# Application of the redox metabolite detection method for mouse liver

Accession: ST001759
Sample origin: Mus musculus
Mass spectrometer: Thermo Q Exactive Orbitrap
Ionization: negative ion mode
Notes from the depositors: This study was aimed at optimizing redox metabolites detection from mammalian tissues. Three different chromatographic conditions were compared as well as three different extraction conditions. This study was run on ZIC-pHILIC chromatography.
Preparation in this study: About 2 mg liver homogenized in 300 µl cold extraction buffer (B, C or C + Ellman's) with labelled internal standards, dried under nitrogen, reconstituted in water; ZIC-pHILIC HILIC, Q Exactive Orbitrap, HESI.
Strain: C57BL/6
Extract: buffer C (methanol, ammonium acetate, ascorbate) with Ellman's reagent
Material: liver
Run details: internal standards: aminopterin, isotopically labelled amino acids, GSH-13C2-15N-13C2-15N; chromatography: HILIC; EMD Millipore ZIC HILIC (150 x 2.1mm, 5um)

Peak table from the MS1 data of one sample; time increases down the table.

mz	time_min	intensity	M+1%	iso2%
266.151	8.74	2.8e4	-	-
559.134	8.74	2.5e4	-	-
397.045	8.74	2.4e4	-	-
176.044	8.77	9.1e4	-	-
153.017	8.77	8.6e4	-	-
664.120	8.79	2.0e5	-	-
362.078	8.79	3.5e5	-	-
378.073	8.79	1.8e5	-	-
349.059	8.79	1.8e5	15	-
341.073	8.79	1.1e5	14	-
155.066	8.79	8.8e4	-	-
685.137	8.79	7.8e4	-	-
615.183	8.79	5.3e4	-	-
313.061	8.79	4.2e4	-	-
151.527	8.79	4.1e4	-	-
393.066	8.79	3.8e4	-	-
365.054	8.79	3.8e4	-	-
352.077	8.79	3.3e4	-	-
141.019	8.79	2.8e4	-	-
233.191	8.79	2.6e4	-	-
192.023	8.82	2.6e5	17	-
110.025	8.82	1.2e5	-	-
339.057	8.82	9.1e4	21	-
665.123	8.82	6.4e4	-	-
88.988	8.82	4.8e4	-	-
105.936	8.82	4.1e4	-	-
382.063	8.82	4.0e4	38	-
173.082	8.82	3.8e4	-	-
334.071	8.82	3.5e4	-	-
149.995	8.82	2.7e4	-	-
377.043	8.82	2.7e4	-	-
319.048	8.82	2.5e4	-	-
529.086	8.84	1.3e5	-	-
327.034	8.84	4.0e4	-	-
395.021	8.84	7.9e4	-	-
528.078	8.84	7.7e4	-	-
506.096	8.84	6.8e4	-	-
90.028	8.84	6.2e4	-	-
224.083	8.84	6.1e4	-	-
114.936	8.84	5.5e4	-	-
550.060	8.84	4.8e4	-	-
227.993	8.84	4.4e4	-	-
278.002	8.84	4.1e4	-	-
545.052	8.84	3.9e4	-	-
242.221	8.84	3.4e4	-	-
103.040	8.84	3.3e4	-	-
257.028	8.84	3.0e4	-	-
225.186	8.84	3.0e4	-	-
356.976	8.84	3.0e4	-	-
587.049	8.84	2.8e4	-	-
347.043	8.84	2.7e4	-	-
83.014	8.87	1.7e5	-	-
168.082	8.87	1.4e5	-	-
118.041	8.87	8.0e4	-	-
92.022	8.87	5.9e4	-	-
149.097	8.87	5.0e4	-	-
269.028	8.87	4.9e4	-	-
349.042	8.87	4.4e4	-	-
500.051	8.87	4.0e4	-	-
234.158	8.87	3.9e4	-	-
490.873	8.87	3.3e4	-	-
663.153	8.87	3.0e4	-	-
438.024	8.87	2.7e4	-	-
257.981	8.89	3.3e5	11	-
551.068	8.89	9.7e4	-	-
372.032	8.89	3.1e5	-	-
333.068	8.89	3.0e5	-	-
571.055	8.89	2.0e5	39	-
426.937	8.89	1.9e5	-	-
162.958	8.89	1.6e5	-	-
102.020	8.89	1.4e5	-	-
333.077	8.89	1.2e5	-	-
260.992	8.89	1.1e5	-	-
326.188	8.89	7.2e4	-	-
374.054	8.89	6.8e4	-	-
570.046	8.89	6.6e4	-	-
371.024	8.89	6.6e4	-	-
389.034	8.89	5.9e4	-	-
390.049	8.89	4.7e4	-	-
381.025	8.89	4.7e4	-	-
530.090	8.89	3.9e4	-	-
257.239	8.89	3.8e4	-	-
362.051	8.89	3.7e4	-	-
364.991	8.91	1.1e5	-	-
441.180	8.92	2.4e5	28	-
487.201	8.92	2.0e5	-	-
357.027	8.92	1.6e5	-	-
161.009	8.92	1.5e5	-	-
259.984	8.92	1.1e5	-	-
143.071	8.92	1.0e5	-	-
392.052	8.92	7.6e4	-	-
473.185	8.92	6.5e4	-	-
288.918	8.92	5.5e4	-	-
227.072	8.92	5.4e4	-	-
276.987	8.92	5.3e4	-	-
519.028	8.92	4.4e4	-	-
376.041	8.94	1.4e5	-	-
175.005	8.94	3.3e5	-	-
365.037	8.94	2.9e5	16	-
520.035	8.97	1.3e5	-	-
